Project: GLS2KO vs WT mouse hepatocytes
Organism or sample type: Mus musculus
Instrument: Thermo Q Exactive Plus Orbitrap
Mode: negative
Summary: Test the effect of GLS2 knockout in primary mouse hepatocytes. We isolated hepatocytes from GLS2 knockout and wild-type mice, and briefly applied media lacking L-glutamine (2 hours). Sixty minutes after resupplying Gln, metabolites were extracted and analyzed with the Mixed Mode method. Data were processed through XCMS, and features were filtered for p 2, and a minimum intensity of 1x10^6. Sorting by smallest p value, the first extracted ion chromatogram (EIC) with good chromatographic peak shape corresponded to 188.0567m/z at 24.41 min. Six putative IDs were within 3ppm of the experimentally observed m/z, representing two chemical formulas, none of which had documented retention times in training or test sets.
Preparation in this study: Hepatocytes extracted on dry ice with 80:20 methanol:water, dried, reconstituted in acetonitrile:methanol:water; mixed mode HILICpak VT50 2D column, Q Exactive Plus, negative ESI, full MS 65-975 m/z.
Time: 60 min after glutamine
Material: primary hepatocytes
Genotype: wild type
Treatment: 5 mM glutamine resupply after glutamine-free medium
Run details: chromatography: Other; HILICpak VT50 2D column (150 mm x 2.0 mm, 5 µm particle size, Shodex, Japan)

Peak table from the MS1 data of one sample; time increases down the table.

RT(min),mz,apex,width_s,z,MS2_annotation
14.69,327.9075,1.0e6,67,1,
14.70,126.7590,5.2e5,5,-,
14.87,127.0511,7.9e5,4,-,
14.87,126.7590,7.1e5,7,-,
15.04,126.7591,4.6e5,6,-,
15.24,126.7589,3.9e5,3,-,
15.30,126.7589,4.5e5,4,-,
15.39,127.0512,6.4e5,4,-,
15.40,126.7591,6.3e5,3,-,
15.61,127.0512,6.1e5,5,-,
15.61,126.7590,4.9e5,4,-,
15.78,127.0519,3.3e5,6,-,
15.81,127.0514,8.4e5,5,-,
15.96,126.7589,4.9e5,8,-,
15.99,127.0514,3.4e5,5,-,
16.05,126.7592,5.3e5,3,-,
16.34,126.7591,8.2e5,6,-,
16.35,127.0512,7.7e5,6,-,
16.52,127.0514,3.5e5,7,-,
16.70,126.7589,4.8e5,4,-,
16.93,236.0158,3.6e5,9,1,
16.96,168.0282,6.1e5,63,-,C5H7NNaO4-
16.97,159.0110,3.5e5,11,1,
17.00,327.9076,1.0e6,11,1,
17.00,295.9410,8.0e5,13,-,
17.02,214.0339,7.9e5,61,1,C6H9NNaO6-
17.02,188.9059,4.1e5,8,-,
17.03,126.7591,9.7e5,7,-,
17.07,371.9340,7.8e6,58,-,
17.07,270.8128,4.2e5,58,-,
17.14,127.0514,1.5e6,9,-,
17.14,145.8669,4.2e5,5,-,
17.14,99.0498,3.1e5,6,-,
17.15,145.8656,1.1e6,6,1,
17.15,98.8486,3.6e5,6,-,
17.17,146.2264,9.5e5,6,1,
17.18,126.7589,1.3e6,4,-,
17.18,359.0461,3.4e5,55,-,
17.19,337.0640,1.2e6,50,1,
17.21,315.0819,4.6e6,43,-,
17.21,126.7599,5.7e5,8,-,
17.21,146.2276,3.4e5,7,-,
17.26,126.7593,1.0e6,5,-,
17.42,316.0853,4.1e5,42,-,
17.43,126.9053,1.6e8,50,-,
17.43,146.0462,1.2e8,37,1,
17.43,98.9493,3.0e7,43,-,
17.43,100.9463,9.4e6,45,-,
17.43,147.0432,4.2e5,37,-,
17.43,160.0255,3.6e5,33,-,C5H6NO5-
17.43,165.0197,3.1e5,45,-,
17.53,128.0355,9.2e6,38,1,C5H6NO3-
17.53,102.0563,8.8e6,38,1,
17.53,126.7590,1.1e6,4,-,
17.53,127.0511,7.9e5,3,-,
17.53,145.8656,7.4e5,4,1,
17.53,146.2262,6.0e5,7,1,
17.57,127.0521,7.1e5,6,-,
17.57,145.8668,4.0e5,5,-,
17.58,127.0515,1.1e6,10,-,
17.58,146.2270,6.6e5,3,-,
17.61,343.9779,8.2e5,47,1,
17.61,126.7593,6.4e5,5,-,
17.61,372.9373,4.8e5,55,-,
17.67,127.0520,5.1e5,4,-,
17.70,126.7587,5.6e5,3,-,
17.72,327.9075,1.0e6,39,-,
17.77,127.0516,3.8e5,10,-,
17.78,98.0250,6.5e6,22,1,
17.78,101.0246,7.4e5,49,1,
17.91,126.7591,3.7e5,11,-,
17.97,126.7589,3.3e5,3,-,
18.00,126.7592,6.2e5,8,-,
18.00,127.0511,5.9e5,4,-,
18.01,127.0513,3.7e5,13,-,
18.22,126.7590,4.1e5,11,-,
18.25,127.0514,4.1e5,4,-,
18.25,222.0001,3.3e5,41,-,
18.38,126.7592,4.2e5,5,-,
18.41,132.0304,8.3e6,37,1,
18.41,281.9251,7.9e5,39,-,
18.41,287.0504,6.8e5,32,1,
18.41,200.0182,3.3e5,38,-,C5H7NNaO6-
18.42,88.0406,6.6e5,35,1,
18.55,75.0089,4.3e6,117,1,
18.55,127.0512,6.7e5,3,-,
18.55,126.7589,5.6e5,4,-,
18.64,126.7596,3.2e5,5,-,
18.84,126.7590,5.6e5,5,-,
18.85,127.0513,5.2e5,10,-,
18.89,126.7592,4.3e5,6,-,
19.01,127.0516,3.5e5,4,-,
19.11,276.7999,6.6e6,144,-,
19.11,248.8438,8.4e5,147,-,
19.11,194.8929,6.4e5,148,-,
19.11,292.7739,3.3e5,79,-,
19.13,112.9859,3.4e6,164,-,
19.16,127.0513,3.2e5,9,-,
19.16,126.7589,3.1e5,4,-,
19.29,126.7592,5.1e5,10,-,
19.48,126.7589,3.9e5,8,-,
19.55,127.0513,4.0e5,19,-,
19.71,127.0514,4.6e5,4,-,
19.94,126.7591,5.7e5,5,-,
19.94,127.0512,5.2e5,4,-,
19.99,117.0197,1.4e6,21,1,C4H5O4-
20.05,127.0516,4.3e5,3,-,
20.05,160.0619,4.2e5,38,-,C6H10NO4-
20.11,127.0513,6.1e5,7,-,
20.12,288.1208,3.0e5,29,1,
20.21,345.0807,3.0e5,21,1,
20.26,126.7588,4.8e5,6,-,
20.37,126.7592,5.5e5,4,-,
20.40,127.0513,5.5e5,5,-,
20.41,126.7590,3.1e5,11,-,
20.60,127.0515,5.6e5,4,-,
20.72,126.7591,3.2e5,10,-,
20.75,172.0983,7.4e5,281,-,C8H14NO3-
20.81,127.0514,5.7e5,5,-,
20.90,126.7596,3.1e5,4,-,
21.01,103.0403,5.9e5,213,-,C4H7O3-
21.03,126.7593,4.5e5,5,-,
21.09,127.0513,4.2e5,10,-,
21.18,75.0089,4.0e6,105,-,
21.31,306.0774,3.7e6,28,-,
21.31,328.0595,7.0e5,35,1,
21.36,433.9903,7.7e5,23,1,
21.36,307.0807,3.7e5,27,-,
21.64,127.0514,3.2e5,4,-,
21.73,103.0403,5.5e5,67,-,C4H7O3-
21.73,126.7590,3.0e5,5,-,
21.99,127.0513,3.6e5,3,-,
22.01,126.7589,3.7e5,5,-,
22.10,276.7999,3.6e6,34,-,
22.10,248.8438,7.1e5,34,-,
22.10,127.0512,6.7e5,4,-,
22.10,126.7589,5.6e5,3,-,
22.18,194.8929,4.6e5,45,-,
22.28,75.0089,3.7e6,68,-,
22.29,126.9053,5.7e7,69,-,
22.29,164.9574,6.0e5,41,-,
22.29,343.9780,4.6e5,4,1,
22.32,127.0514,5.5e5,9,-,
22.36,78.9592,4.6e6,6,-,
22.36,96.9607,5.3e5,5,-,
22.42,292.9241,2.0e6,31,-,
22.42,96.9608,6.2e5,5,-,
22.42,98.9740,3.2e5,9,-,
22.49,127.0514,3.6e5,3,-,
22.53,412.8837,9.2e5,48,-,
22.53,355.9390,5.3e5,43,-,
22.55,126.9053,5.4e7,35,-,
22.55,96.9698,3.4e7,38,-,
22.55,98.9493,2.1e7,40,-,
22.55,194.9470,1.5e7,32,-,
22.55,176.9364,1.1e7,31,-,
22.55,100.9463,7.1e6,40,-,
22.55,78.9592,6.1e6,15,-,
22.55,380.7153,4.0e6,60,-,
22.55,75.0089,2.4e6,12,-,
22.55,224.8825,2.1e6,42,-,
22.55,314.9063,1.3e6,54,-,
22.55,216.9290,8.1e5,79,-,
22.55,158.9257,3.0e5,28,-,
22.61,96.9607,7.2e5,20,-,
22.62,127.0512,4.2e5,3,-,
22.66,78.9592,5.2e6,18,1,
22.68,126.7591,4.4e5,11,-,
22.71,127.0512,4.4e5,6,-,
22.73,75.0089,3.9e6,17,-,
22.88,127.0514,3.5e5,5,-,
22.92,96.9606,4.9e5,3,-,
22.93,313.9671,6.4e5,56,1,
22.93,188.9059,4.3e5,53,-,
22.93,127.0512,3.3e5,9,-,
22.98,96.9698,1.9e7,19,-,
23.04,78.9592,3.4e6,19,-,
23.08,98.9493,2.2e7,30,1,
23.08,171.0068,1.9e6,40,-,C3H8O6P-
23.08,299.9514,1.6e6,43,-,
23.08,268.9838,6.6e5,37,1,
23.08,301.9484,5.0e5,42,-,
23.17,165.0197,5.3e5,5,1,
23.18,145.0509,8.3e5,5,1,C6H9O4-
23.18,117.0196,7.0e5,5,1,
23.18,164.9574,6.9e5,55,-,
23.18,131.0352,3.2e5,5,1,
23.18,147.0302,3.0e5,4,-,
23.23,327.9076,9.3e6,18,1,
23.23,341.9233,3.2e6,13,1,
23.24,254.8179,4.2e5,17,-,
23.26,126.7590,4.5e5,12,-,
23.32,127.0514,3.6e5,9,-,
23.43,126.7595,3.3e5,4,-,
23.57,126.9053,6.5e7,44,-,
23.57,371.9341,6.6e6,30,1,
23.57,75.0089,4.8e6,46,-,
23.57,112.9859,1.7e6,158,-,
23.57,343.9780,5.2e5,33,-,
23.57,270.8128,3.7e5,32,-,
